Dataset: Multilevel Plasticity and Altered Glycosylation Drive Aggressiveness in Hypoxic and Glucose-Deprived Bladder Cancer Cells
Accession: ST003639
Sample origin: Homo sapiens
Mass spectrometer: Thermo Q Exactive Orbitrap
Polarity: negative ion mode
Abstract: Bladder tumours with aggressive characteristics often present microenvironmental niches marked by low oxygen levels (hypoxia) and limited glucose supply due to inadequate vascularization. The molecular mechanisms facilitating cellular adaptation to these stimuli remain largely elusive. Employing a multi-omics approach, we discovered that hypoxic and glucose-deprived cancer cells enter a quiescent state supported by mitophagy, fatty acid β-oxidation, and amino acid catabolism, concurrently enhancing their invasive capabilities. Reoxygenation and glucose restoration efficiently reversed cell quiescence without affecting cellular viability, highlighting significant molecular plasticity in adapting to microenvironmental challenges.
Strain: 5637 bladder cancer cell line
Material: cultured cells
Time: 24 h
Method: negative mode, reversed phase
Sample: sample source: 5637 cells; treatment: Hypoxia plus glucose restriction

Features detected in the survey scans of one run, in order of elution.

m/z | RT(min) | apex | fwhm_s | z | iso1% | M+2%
183.0022 | 13.65 | 8.4e4 | 48 | - | - | -
328.9888 | 13.67 | 4.4e5 | 250 | - | - | -
146.0200 | 13.67 | 1.8e5 | 20 | - | - | -
145.0000 | 13.67 | 1.7e5 | 13 | - | - | -
146.0041 | 13.67 | 1.1e5 | 25 | - | - | -
253.2180 | 13.67 | 1.1e5 | 191 | - | - | -
349.2430 | 13.67 | 1.0e5 | 25 | - | - | -
118.0218 | 13.67 | 9.7e4 | 23 | - | - | -
144.9852 | 13.67 | 8.9e4 | 28 | - | - | -
135.9528 | 13.67 | 7.7e4 | 28 | - | - | -
115.9268 | 13.67 | 6.6e4 | 41 | - | - | -
116.9233 | 13.67 | 6.1e4 | 28 | - | - | -
125.9361 | 13.67 | 6.0e4 | 32 | - | - | -
136.8980 | 13.67 | 5.4e4 | 84 | - | - | -
248.9608 | 13.67 | 5.0e4 | 81 | - | - | -
185.0578 | 13.67 | 4.5e4 | 21 | - | - | -
180.0160 | 13.67 | 4.2e4 | 17 | - | - | -
127.9957 | 13.69 | 7.7e4 | 239 | - | - | -
146.0052 | 13.69 | 6.7e4 | 9 | - | - | -
307.1559 | 13.69 | 4.6e4 | 11 | - | - | -
294.1836 | 13.69 | 4.2e4 | 13 | - | - | -
146.0214 | 13.71 | 1.3e5 | 5 | - | - | -
118.0077 | 13.71 | 1.0e5 | 28 | - | - | -
156.9912 | 13.71 | 8.2e4 | 29 | - | - | -
248.9684 | 13.71 | 8.0e4 | 63 | - | - | -
183.0042 | 13.71 | 8.0e4 | 8 | - | - | -
248.9510 | 13.71 | 7.2e4 | 20 | - | - | -
115.9127 | 13.71 | 6.5e4 | 31 | - | - | -
366.9856 | 13.71 | 4.6e4 | 20 | - | - | -
258.8348 | 13.71 | 4.5e4 | 19 | - | - | -
282.0628 | 13.73 | 1.8e5 | 100 | - | - | -
826.5639 | 13.73 | 1.7e5 | 71 | 1 | 54 | -
599.3224 | 13.73 | 1.3e5 | 74 | - | - | -
101.0010 | 13.73 | 7.2e4 | 211 | - | - | -
165.9055 | 13.73 | 5.9e4 | 146 | - | - | -
241.0727 | 13.73 | 5.9e4 | 24 | - | - | -
135.0440 | 13.73 | 4.6e4 | 17 | - | - | -
179.0320 | 13.76 | 3.0e5 | 273 | - | - | -
116.9337 | 13.76 | 1.4e5 | 23 | - | - | -
156.9911 | 13.76 | 7.3e4 | 9 | - | - | -
